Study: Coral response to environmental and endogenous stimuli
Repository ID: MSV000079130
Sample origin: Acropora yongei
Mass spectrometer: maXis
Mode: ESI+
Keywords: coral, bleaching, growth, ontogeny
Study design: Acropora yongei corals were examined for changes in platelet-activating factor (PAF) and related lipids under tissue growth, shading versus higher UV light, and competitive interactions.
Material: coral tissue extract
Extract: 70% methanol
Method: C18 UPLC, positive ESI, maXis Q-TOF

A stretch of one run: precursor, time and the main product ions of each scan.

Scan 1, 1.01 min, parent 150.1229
86.9463=16; 100.9463=9; 116.9295=12; 120.0401=5; 120.0804=51; 134.0961=38; 134.1237=6; 135.1042=100; 136.1075=27

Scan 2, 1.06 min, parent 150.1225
95.0738=10; 103.0546=11; 106.0663=13; 107.0717=14; 116.9282=12; 119.0740=16; 120.0825=20; 128.0720=5; 134.0964=43; 134.1213=13; 135.1036=100; 136.1070=11; 136.8897=8; 137.1086=6

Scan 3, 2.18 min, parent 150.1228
91.0539=15; 92.0517=12; 104.0511=8; 105.0624=18; 107.0735=14; 115.0562=12; 118.0664=10; 120.0813=31; 121.0781=9; 126.9978=13; 134.0958=24; 135.1036=100; 136.1071=22; 137.1134=12

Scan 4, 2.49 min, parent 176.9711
89.9407=11; 104.9441=15; 116.9337=19; 120.9291=15; 120.9501=16; 122.9488=27; 138.9510=29; 139.9494=15; 140.9576=55; 150.9542=14; 154.9519=14; 157.9839=20; 158.9688=100; 174.9742=35

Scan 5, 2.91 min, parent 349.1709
132.9278=72; 155.0882=75; 160.9165=51; 183.0365=61; 187.0621=58; 198.9213=97; 210.0820=72; 289.1615=67; 307.9411=31; 312.9132=57; 315.9516=100; 322.9087=70; 344.1683=57

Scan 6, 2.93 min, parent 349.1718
131.0802=70; 136.0642=82; 152.8951=94; 161.0226=85; 192.9544=77; 197.0451=71; 216.9206=82; 236.0919=80; 245.0679=79; 280.9964=73; 286.8782=100; 310.8395=89; 344.7703=74; 347.2431=74

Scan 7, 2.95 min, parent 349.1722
105.0848=68; 166.9451=58; 200.8769=66; 206.9297=61; 234.9315=57; 252.9503=65; 254.9452=91; 260.9348=76; 268.9128=78; 272.9419=64; 283.9634=95; 298.9247=59; 303.3799=100; 314.1961=82

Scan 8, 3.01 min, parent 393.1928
107.9687=65; 149.0233=71; 150.0274=68; 154.9471=91; 179.9028=71; 197.9319=87; 217.2353=62; 235.1056=55; 258.9201=75; 259.8239=74; 271.8943=96; 302.9228=100; 325.8483=57; 330.8935=56

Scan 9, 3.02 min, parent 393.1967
188.9150=84; 194.1119=69; 195.0975=69; 227.9231=62; 279.9269=66; 289.1043=84; 298.9043=95; 307.1353=83; 313.2058=91; 341.7878=84; 341.9828=100; 343.4159=92; 346.3986=64; 383.7694=62

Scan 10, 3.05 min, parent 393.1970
123.9992=74; 143.0201=68; 153.0898=67; 213.0057=66; 251.9607=86; 287.9312=83; 299.0350=72; 304.8932=93; 311.1522=72; 324.9076=89; 345.8616=92; 354.0594=88; 359.3592=97; 360.9946=100

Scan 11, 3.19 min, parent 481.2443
160.9192=69; 260.8481=63; 295.2066=69; 305.3207=73; 318.9303=89; 335.8824=56; 336.0575=66; 342.8701=78; 343.0876=78; 349.9373=82; 360.8698=100; 396.9369=62; 398.8265=64; 435.1781=69

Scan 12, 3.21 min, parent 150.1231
91.0520=4; 106.0689=6; 107.0732=10; 108.0824=4; 115.0541=5; 119.0744=5; 120.0798=15; 121.0803=3; 122.0985=5; 132.0826=4; 134.0951=57; 134.9408=4; 135.1043=100; 136.1061=8

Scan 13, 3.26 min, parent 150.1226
91.0578=10; 94.0617=3; 106.0746=4; 115.0542=4; 118.0621=6; 120.0822=23; 122.0986=5; 133.0726=4; 134.0961=44; 135.0473=4; 135.1038=100; 136.1060=21; 137.1204=3; 148.0933=5

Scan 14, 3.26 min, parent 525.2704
194.1203=76; 202.1116=100; 229.1146=63; 274.8954=53; 319.9727=76; 324.8432=60; 339.2246=87; 391.8704=66; 418.8649=93; 419.8797=59; 442.8383=85; 481.3190=72; 521.2344=68; 523.1991=82

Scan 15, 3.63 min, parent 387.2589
97.0653=19; 109.0611=19; 147.1115=15; 178.1208=28; 180.9332=16; 197.9541=15; 205.0873=17; 205.1306=100; 206.1345=20; 229.1474=16; 232.9590=16; 305.0563=15; 314.0619=16; 323.2414=16

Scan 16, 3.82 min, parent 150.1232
91.0520=5; 106.0675=4; 107.0704=5; 108.0782=5; 117.0715=5; 119.0718=6; 120.0805=15; 121.0819=9; 122.0897=5; 134.0972=42; 135.1035=100; 136.1071=17; 137.0679=4; 138.0985=3

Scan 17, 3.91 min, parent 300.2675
123.0789=14; 123.1208=19; 130.0864=13; 140.1417=100; 179.1026=12; 189.0379=13; 206.9554=12; 218.9248=13; 237.8811=12; 239.0581=12; 263.7302=28; 264.2374=14; 269.0562=15; 290.9340=15

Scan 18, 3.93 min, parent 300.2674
109.1047=33; 123.1143=40; 139.0050=24; 140.1451=100; 166.9439=25; 171.0325=21; 179.1107=27; 227.0885=35; 227.1965=32; 235.1664=26; 245.1086=22; 258.8302=27; 260.9348=27; 264.2306=31

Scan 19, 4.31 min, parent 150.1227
93.0721=4; 106.0667=17; 107.0709=8; 108.0885=4; 118.0684=6; 119.0565=4; 119.0729=8; 120.0799=19; 121.0848=8; 134.0958=43; 134.9453=5; 135.1039=100; 136.1062=16; 137.1062=5

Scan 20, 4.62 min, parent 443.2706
177.0820=15; 179.0924=25; 188.9125=15; 193.1235=19; 214.1198=17; 235.0936=21; 242.0744=22; 251.1814=22; 252.1557=100; 253.1608=32; 255.1140=17; 269.0862=19; 344.3943=21; 381.2359=20

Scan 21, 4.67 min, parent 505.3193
147.1142=69; 165.0453=89; 231.9793=100; 232.0429=76; 284.1282=85; 316.8301=77; 337.1277=73; 357.6526=70; 377.1744=69; 381.9162=75; 382.8930=70; 486.2537=93; 487.0251=77; 489.2939=66

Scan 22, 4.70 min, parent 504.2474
233.1233=92; 277.1801=82; 287.0878=76; 305.2166=66; 325.1661=73; 372.0590=100; 388.1798=72; 390.3365=68; 392.0043=69; 412.2873=72; 437.2276=84; 442.2396=68; 459.2452=78; 474.2675=82

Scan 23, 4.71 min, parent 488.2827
330.1956=15; 337.2610=12; 339.9951=13; 346.1102=14; 393.7483=19; 395.2482=16; 413.2659=36; 414.2675=15; 430.2773=12; 453.2647=14; 470.2882=100; 470.3797=15; 471.2815=29; 486.2452=31

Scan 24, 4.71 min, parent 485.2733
109.0676=24; 214.0413=29; 237.1610=27; 337.2549=40; 412.2850=100; 417.0751=26; 419.9576=26; 430.2954=59; 431.3024=29; 448.2949=25; 448.3463=26; 470.2977=24; 482.2761=24; 483.2515=30

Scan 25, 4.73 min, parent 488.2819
113.0605=100; 158.9661=75; 162.1003=87; 186.2140=55; 193.9871=68; 231.0857=56; 327.1665=63; 389.0819=85; 390.1740=61; 413.2746=91; 415.2654=56; 452.2690=71; 470.2917=69; 471.2819=69

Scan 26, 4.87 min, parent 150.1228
94.0637=3; 94.0791=3; 106.0639=7; 107.0731=5; 116.9317=3; 117.0996=3; 119.0749=3; 120.0815=12; 121.0891=3; 133.0840=3; 134.0964=47; 135.1040=100; 136.1060=15; 148.1112=4

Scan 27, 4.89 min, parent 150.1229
91.0540=7; 106.0658=7; 108.0816=4; 117.0587=4; 118.0664=4; 119.0754=4; 120.0799=26; 122.0957=5; 124.0813=3; 124.9830=3; 134.0967=68; 135.1045=100; 136.1087=22; 148.1091=6

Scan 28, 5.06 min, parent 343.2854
95.0836=10; 97.0654=12; 132.9877=13; 168.9389=10; 183.1755=12; 186.0458=15; 194.0344=9; 196.8751=10; 224.9436=10; 230.9196=13; 240.2315=100; 241.2257=25; 262.9128=11; 310.9139=16

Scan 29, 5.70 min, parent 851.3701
107.9646=14; 294.9395=18; 311.9254=14; 317.9115=12; 437.1957=100; 458.1544=12; 469.8056=14; 475.0569=19; 478.9426=13; 513.8640=14; 514.8751=15; 673.0404=13; 755.7244=13; 809.7071=14

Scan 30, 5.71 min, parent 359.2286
131.0876=78; 164.9102=52; 202.8880=68; 206.9308=92; 218.9198=63; 235.1275=60; 239.1391=75; 241.9231=75; 245.1468=68; 301.0698=67; 339.1484=75; 339.2107=77; 344.2323=83; 357.1580=100

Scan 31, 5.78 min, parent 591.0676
116.0532=40; 117.0570=5; 297.9661=7; 299.9681=3; 308.8574=2; 323.2491=2; 327.0076=100; 328.0115=16; 329.0061=40; 330.0070=3; 330.9961=2; 358.9745=5

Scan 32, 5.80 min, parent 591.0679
114.9113=3; 116.0534=30; 117.0566=2; 297.9689=3; 300.9761=3; 309.2039=2; 323.2636=3; 327.0079=100; 328.0085=14; 329.0048=51; 330.0080=3; 331.1002=2; 358.9807=5; 369.1476=2

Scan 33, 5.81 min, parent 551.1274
107.9690=9; 116.0512=100; 117.0594=10; 223.1296=9; 278.9558=12; 281.1306=9; 287.0675=39; 289.0580=18; 306.0798=10; 322.2196=12; 327.0028=10; 385.4754=14; 402.8394=9; 403.2389=11

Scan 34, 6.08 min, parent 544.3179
104.1055=49; 184.0738=100; 201.9562=10; 206.9186=8; 213.0031=10; 258.1049=11; 300.0066=8; 322.8915=12; 351.2196=8; 375.2136=10; 383.2086=8; 504.2239=9; 526.3398=10; 541.3209=11

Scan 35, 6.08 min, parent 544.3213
104.1065=25; 104.1380=6; 129.0741=7; 141.0895=6; 184.0730=100; 185.0778=7; 236.1323=7; 277.2135=7; 295.1900=7; 323.9223=6; 396.4183=7; 404.4788=9; 526.3284=9; 528.3333=8

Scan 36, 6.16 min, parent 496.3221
98.9824=12; 135.0819=26; 184.0731=100; 185.0720=17; 221.0503=12; 223.0996=15; 232.9257=13; 288.9283=13; 293.0666=12; 310.9346=17; 323.2667=15; 385.2365=13; 399.0531=14; 419.2720=16

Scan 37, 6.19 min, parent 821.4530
158.9675=5; 177.0261=5; 184.0693=5; 198.8681=4; 251.1053=4; 289.1530=100; 290.1563=11; 291.1597=10; 307.1639=13; 332.1797=4; 556.3116=5; 620.1628=4; 652.9122=5; 658.6455=5

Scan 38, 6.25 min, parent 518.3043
104.1063=40; 146.9821=18; 175.9557=7; 244.0448=10; 289.1569=8; 298.9255=9; 313.2708=24; 318.1495=8; 360.9122=8; 447.2725=8; 459.2483=100; 460.2494=27; 461.2589=18; 501.3104=7

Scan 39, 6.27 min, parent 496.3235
104.1077=15; 105.1156=8; 125.0013=27; 144.1028=9; 158.9638=6; 184.0732=100; 185.0761=20; 195.1810=9; 211.1135=8; 257.2513=6; 259.0996=6; 363.1838=6; 425.8466=7; 478.3312=9

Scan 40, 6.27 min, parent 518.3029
104.1080=49; 146.9814=18; 158.9638=20; 185.0726=17; 249.1039=19; 251.0835=19; 263.1355=22; 266.1691=21; 307.1774=24; 310.8788=20; 335.2740=18; 359.9106=20; 459.2479=100; 460.2571=31

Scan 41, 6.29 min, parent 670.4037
104.1121=10; 158.9588=11; 184.0739=100; 185.0790=11; 234.1151=11; 330.9335=12; 339.1551=12; 411.9494=11; 421.2961=9; 450.1471=10; 482.3633=14; 523.1219=12; 587.3495=11; 636.4052=10

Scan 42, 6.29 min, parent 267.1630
98.9852=100; 99.0081=21; 99.0874=5; 118.0685=16; 131.0006=16; 145.0742=14; 163.0468=18; 210.1225=14; 224.1083=10

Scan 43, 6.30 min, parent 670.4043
175.9553=15; 184.0726=100; 184.0975=14; 198.0858=13; 217.1060=18; 305.9156=14; 383.1690=15; 402.9425=15; 407.1561=15; 448.8385=14; 451.0421=16; 482.2620=14; 532.3929=16; 581.1577=14

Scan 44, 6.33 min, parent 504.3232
104.1066=36; 139.9827=3; 146.9809=7; 147.9769=4; 233.1320=4; 238.0745=4; 238.1144=4; 370.9613=4; 393.9960=4; 395.1780=4; 435.2815=3; 445.2677=100; 446.2717=28; 447.2698=6

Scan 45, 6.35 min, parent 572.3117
54.9531=14; 104.1075=45; 184.0749=20; 301.0519=12; 389.3072=12; 423.2170=12; 445.2682=100; 446.2701=26; 447.2658=18; 485.1865=12; 487.2139=14; 504.3382=44; 505.3367=25; 569.2167=14

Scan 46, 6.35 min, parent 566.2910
104.1068=100; 105.1115=17; 180.9535=17; 184.0715=19; 220.9333=25; 238.9971=16; 240.0350=17; 241.8917=16; 254.9990=15; 423.2304=20; 461.2285=28; 462.2381=30; 464.3489=18; 504.3354=16

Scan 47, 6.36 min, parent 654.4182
135.0011=10; 150.9918=13; 153.0554=13; 168.0812=13; 184.0723=100; 185.0779=11; 305.2098=11; 407.2811=13; 461.2991=10; 486.2523=12; 503.2054=11; 504.3284=16; 526.6829=12; 569.1598=13

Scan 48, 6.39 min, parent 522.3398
104.1061=30; 169.0396=10; 184.0735=100; 185.0751=9; 204.9307=9; 246.0474=10; 256.2968=9; 265.2474=10; 271.2021=10; 278.9055=11; 339.2875=14; 340.2960=9; 434.2984=11; 504.3307=19

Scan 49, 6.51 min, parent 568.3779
184.0730=100; 185.0766=24; 207.0588=13; 216.1806=12; 253.1500=12; 322.1657=13; 323.1523=12; 327.2148=13; 346.9174=12; 347.0656=14; 373.1422=11; 386.3156=12; 420.9610=11; 453.2853=11

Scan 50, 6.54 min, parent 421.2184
141.0917=16; 146.9831=100; 149.1049=17; 157.0849=16; 174.1307=16; 203.0471=17; 204.0514=15; 221.0549=56; 222.0535=17; 241.1748=21; 247.0756=16; 321.1439=81; 322.1527=21; 331.3062=16

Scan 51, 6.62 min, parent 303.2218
91.0537=52; 105.0711=89; 117.0703=54; 118.0774=32; 119.0861=100; 121.1009=35; 131.0861=72; 132.0894=35; 141.0694=31; 143.0859=30; 145.1025=50; 157.0993=40; 171.1202=32; 183.1146=44

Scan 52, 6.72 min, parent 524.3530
104.1109=13; 150.0641=17; 184.0743=100; 185.0700=18; 255.1935=18; 277.1075=14; 297.2451=13; 319.1867=12; 337.8041=15; 348.2906=15; 389.1492=14; 391.2078=13; 407.1768=12; 441.3072=14

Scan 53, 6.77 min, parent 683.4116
184.0832=64; 281.1608=70; 287.1219=66; 335.1322=82; 349.2757=64; 393.2155=71; 405.2999=63; 407.2173=63; 407.3418=100; 533.8003=62; 538.3390=100; 558.8101=55; 583.4931=68; 664.6208=73

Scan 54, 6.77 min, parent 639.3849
97.0636=47; 158.9614=100; 173.0900=50; 309.1481=50; 324.1554=51; 335.2451=44; 363.2828=52; 365.1382=40; 385.1631=55; 408.0249=50; 422.9444=58; 432.8739=41; 502.1083=53; 567.3813=41

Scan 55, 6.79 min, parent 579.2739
107.9670=8; 166.0598=8; 184.0735=81; 185.0731=13; 226.9575=9; 231.1350=8; 236.0350=10; 245.0830=8; 301.1414=100; 301.2047=8; 302.1459=35; 305.1307=7; 319.0773=7; 576.3772=9

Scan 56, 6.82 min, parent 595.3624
149.1078=63; 184.0781=63; 184.1240=69; 192.9359=62; 226.9485=87; 246.1014=76; 270.3092=67; 301.1579=100; 316.2396=63; 317.1030=63; 317.1255=73; 318.1075=63; 436.2225=65; 522.0679=67

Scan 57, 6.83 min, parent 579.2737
115.0757=12; 184.0721=8; 230.0407=12; 236.9191=7; 297.1356=10; 300.8590=8; 301.1378=100; 302.1385=17; 306.9825=9; 310.2058=9; 322.9062=7; 465.2749=8; 491.3481=8; 528.8599=8

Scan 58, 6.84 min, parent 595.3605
111.1202=87; 159.0769=71; 184.0731=100; 184.1122=97; 224.9290=67; 239.0528=74; 265.2157=78; 301.1456=71; 327.0139=65; 336.8724=64; 371.2616=65; 373.8968=65; 456.1720=64; 459.3186=67

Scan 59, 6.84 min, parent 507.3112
179.1086=67; 206.9361=78; 279.1256=86; 279.2021=66; 293.1695=71; 301.1456=100; 371.1588=78; 388.2040=74; 394.8669=85; 401.2835=71; 403.1634=64; 405.2239=79; 445.4143=63; 450.2702=69

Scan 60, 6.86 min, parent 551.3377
104.1081=63; 133.9903=68; 165.0839=71; 184.0832=100; 219.1405=80; 279.9184=76; 280.1606=68; 311.3144=71; 319.1834=61; 332.9644=75; 431.3019=70; 477.3576=67; 497.7875=95; 548.3544=79

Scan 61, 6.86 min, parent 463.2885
95.0449=59; 111.0429=58; 185.1405=57; 201.0100=76; 255.1556=100; 260.1773=54; 282.1628=64; 293.0638=65; 308.8717=57; 311.0826=63; 322.2413=55; 365.0678=66; 365.1515=60; 447.2052=56

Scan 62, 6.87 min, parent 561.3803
173.0822=86; 244.9286=89; 301.1386=71; 303.1866=73; 342.9115=80; 390.3242=71; 406.2661=73; 421.2271=71; 429.0276=100; 464.2108=79; 491.3745=84; 503.3577=83; 504.1305=71; 559.3748=83

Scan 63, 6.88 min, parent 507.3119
158.9665=59; 168.0736=77; 212.1125=55; 223.0971=57; 236.9221=100; 238.1397=74; 241.1219=69; 288.9390=57; 289.1522=71; 304.1506=55; 389.2751=76; 401.2235=59; 421.3538=57; 500.5265=62

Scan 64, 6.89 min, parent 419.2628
104.1264=100; 107.0856=81; 127.1124=78; 171.0850=60; 250.1764=72; 277.9166=68; 282.9154=78; 293.1388=68; 298.9048=74; 351.2833=72; 363.2108=80; 377.3140=68; 401.3033=74; 417.2966=69

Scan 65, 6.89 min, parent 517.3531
104.1081=92; 107.9626=78; 137.0530=83; 174.9303=86; 180.9751=83; 181.0875=100; 226.9421=97; 247.0980=95; 253.1472=84; 261.1702=78; 285.1828=79; 293.1490=86; 349.2199=83; 447.2935=78

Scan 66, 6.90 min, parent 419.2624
105.0688=88; 119.0895=91; 142.0582=95; 145.0578=72; 209.0571=100; 219.2054=83; 226.9842=66; 231.0560=86; 249.0760=80; 282.9523=62; 285.1224=92; 293.1404=82; 386.2342=69; 392.9000=69

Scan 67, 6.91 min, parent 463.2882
146.9840=83; 158.9665=99; 215.0880=94; 259.1672=75; 291.1999=68; 294.3463=68; 302.1618=100; 332.2313=78; 337.1591=72; 346.2067=83; 390.2339=79; 403.2273=75; 407.3058=76; 419.1712=71

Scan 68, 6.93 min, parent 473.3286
140.9831=78; 164.9533=47; 175.0327=100; 200.9505=62; 202.0597=82; 246.9381=62; 304.9142=51; 311.1103=44; 383.2200=65; 407.3211=46; 413.3480=51; 451.2412=65; 458.3330=57; 467.1949=49

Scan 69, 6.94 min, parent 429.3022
90.9780=30; 179.1029=25; 184.0775=25; 212.9390=26; 220.9676=26; 231.2039=26; 279.0420=32; 311.1770=26; 311.2932=100; 312.2851=31; 324.3305=31; 340.3618=38; 379.0821=31; 385.1587=25

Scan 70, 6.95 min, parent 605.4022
104.1101=59; 184.0761=60; 207.0933=72; 256.8972=56; 262.9201=100; 337.2227=53; 383.8789=46; 392.2449=50; 429.2787=44; 435.2410=50; 451.0385=49; 470.3017=53; 503.7949=42; 541.3394=43

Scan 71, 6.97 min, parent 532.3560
104.1074=26; 181.0392=6; 252.9064=5; 278.9325=4; 291.9302=4; 312.9631=4; 360.2128=4; 417.2945=4; 429.2783=5; 461.3249=4; 473.3010=100; 474.3019=33; 475.3031=6; 529.3491=4

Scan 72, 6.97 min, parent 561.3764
115.0777=65; 123.0792=95; 135.0219=86; 220.9336=71; 236.0955=65; 274.9153=65; 317.2164=67; 334.2363=65; 337.1643=62; 340.8846=71; 353.1169=68; 451.3007=100; 497.3965=59; 513.9363=66

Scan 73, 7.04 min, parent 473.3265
98.9826=79; 184.0858=94; 197.0819=63; 250.8157=64; 289.1453=93; 298.2925=82; 323.1671=64; 327.8419=66; 329.0068=75; 339.2689=93; 347.2552=87; 394.2538=100; 397.2112=99; 471.3686=79

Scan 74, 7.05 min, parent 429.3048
109.1008=83; 115.0799=100; 121.0629=97; 149.0638=93; 179.1031=85; 194.0900=77; 278.9193=95; 306.1634=72; 321.1417=90; 347.8673=68; 375.2253=63; 388.2155=87; 408.1534=63; 427.3307=72

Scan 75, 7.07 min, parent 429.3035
97.0635=63; 123.1167=81; 189.0054=57; 211.0932=60; 248.9406=57; 251.9072=85; 283.2633=65; 304.2093=82; 311.2886=60; 313.9002=74; 314.9024=93; 316.0795=71; 362.2400=66; 369.2139=100

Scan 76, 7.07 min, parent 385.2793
125.1343=40; 152.1115=31; 195.0642=44; 206.9357=38; 224.0669=49; 226.0523=41; 231.0829=35; 247.1227=47; 305.9752=22; 325.3170=48; 327.1790=39; 331.2014=33; 369.2124=100; 370.2149=45

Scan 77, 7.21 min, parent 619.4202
195.0892=61; 211.0932=59; 216.9246=68; 262.9219=64; 323.1740=74; 349.1765=100; 371.1876=60; 402.7713=78; 431.2311=60; 431.2849=79; 431.3303=64; 452.8450=60; 464.2745=71; 598.8651=66

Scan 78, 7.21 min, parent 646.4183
124.9997=6; 138.0916=7; 156.0988=6; 168.9466=6; 184.0735=100; 185.0796=5; 273.1461=6; 319.2257=5; 371.1920=7; 374.8782=5; 416.8716=5; 587.3297=18; 587.4122=5; 588.3652=7

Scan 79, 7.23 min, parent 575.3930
137.0596=100; 226.9475=71; 254.8974=87; 255.9406=80; 276.1801=91; 311.2503=71; 331.1972=84; 344.9700=75; 347.1617=70; 382.1878=86; 413.9545=77; 485.3479=71; 524.3279=71; 572.9730=81

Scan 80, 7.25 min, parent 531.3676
158.9659=100; 172.1172=70; 192.9271=78; 216.9246=79; 253.1407=83; 317.1915=83; 324.8936=71; 377.2788=95; 391.1657=86; 472.2891=71; 473.3104=100; 487.3282=68; 491.3034=78; 528.3285=83

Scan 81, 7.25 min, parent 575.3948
107.9667=67; 133.9833=57; 217.9429=100; 219.0578=71; 234.9227=57; 243.9575=56; 255.0186=91; 309.2073=60; 342.2960=81; 372.9042=59; 476.3460=73; 515.2906=56; 517.3753=72; 572.4263=65

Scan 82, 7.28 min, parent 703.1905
116.0624=16; 172.1148=37; 173.1187=14; 226.9506=26; 337.1204=15; 362.9185=14; 383.0719=100; 384.0706=65; 384.9363=14; 385.0665=48; 387.0727=13; 441.3615=13; 581.3218=15; 682.8078=13

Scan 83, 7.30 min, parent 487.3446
135.0033=91; 209.0826=100; 216.9186=64; 231.9731=85; 261.1537=76; 287.1990=67; 301.1277=99; 339.2209=70; 364.7897=79; 368.1996=68; 375.6838=89; 405.7882=67; 413.3681=67; 448.2614=97

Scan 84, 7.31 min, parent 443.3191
117.0544=92; 149.1341=100; 167.0815=77; 215.0818=87; 216.0372=65; 240.9546=100; 261.1408=97; 321.0950=65; 328.8765=68; 345.2772=65; 365.1547=71; 375.1516=65; 432.2233=81; 441.3570=71

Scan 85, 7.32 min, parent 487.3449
195.0974=59; 200.9588=81; 244.1439=100; 246.9380=60; 289.0569=79; 289.1618=64; 309.9108=73; 314.7927=59; 336.2036=59; 350.8799=67; 387.2431=64; 423.2260=56; 471.3059=88; 485.3571=79

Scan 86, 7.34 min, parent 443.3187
111.0781=70; 123.0791=70; 128.9497=92; 138.0939=100; 153.0233=86; 169.1225=89; 184.0694=83; 189.0299=83; 203.1399=75; 213.1278=83; 276.9150=88; 337.0178=92; 358.2434=91; 368.1880=100

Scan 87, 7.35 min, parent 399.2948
107.9666=69; 123.1122=44; 161.1288=85; 184.0775=100; 189.0135=70; 205.0818=76; 207.0530=65; 232.1398=62; 242.9295=58; 253.1088=48; 261.0121=62; 265.1795=58; 315.1600=42; 353.2362=51

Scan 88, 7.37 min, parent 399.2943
105.0870=65; 109.1070=91; 128.9520=81; 145.1007=82; 165.0530=57; 174.0967=55; 177.0025=60; 202.1315=57; 217.1067=55; 281.2306=55; 288.1308=100; 301.0968=56; 352.3618=53; 380.1913=56

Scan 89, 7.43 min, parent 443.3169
128.9607=84; 163.1533=86; 220.9375=59; 233.7461=56; 237.9208=63; 280.9294=72; 294.9395=100; 298.8865=63; 299.1549=66; 313.0502=81; 361.4100=73; 387.2815=81; 441.1887=66; 441.2553=67

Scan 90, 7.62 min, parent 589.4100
157.0251=51; 207.1076=66; 226.9509=73; 252.0905=85; 289.1552=59; 331.2413=56; 349.2567=63; 369.1474=64; 378.3425=100; 421.2716=74; 433.3372=51; 439.4027=59; 587.2241=55; 587.3446=61

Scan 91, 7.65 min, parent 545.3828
150.0226=93; 155.0687=100; 159.0467=82; 219.1227=70; 226.9540=82; 267.1604=75; 274.9187=72; 289.1554=75; 324.8865=94; 338.8914=88; 416.8353=97; 446.8557=70; 468.3402=81; 475.3433=69
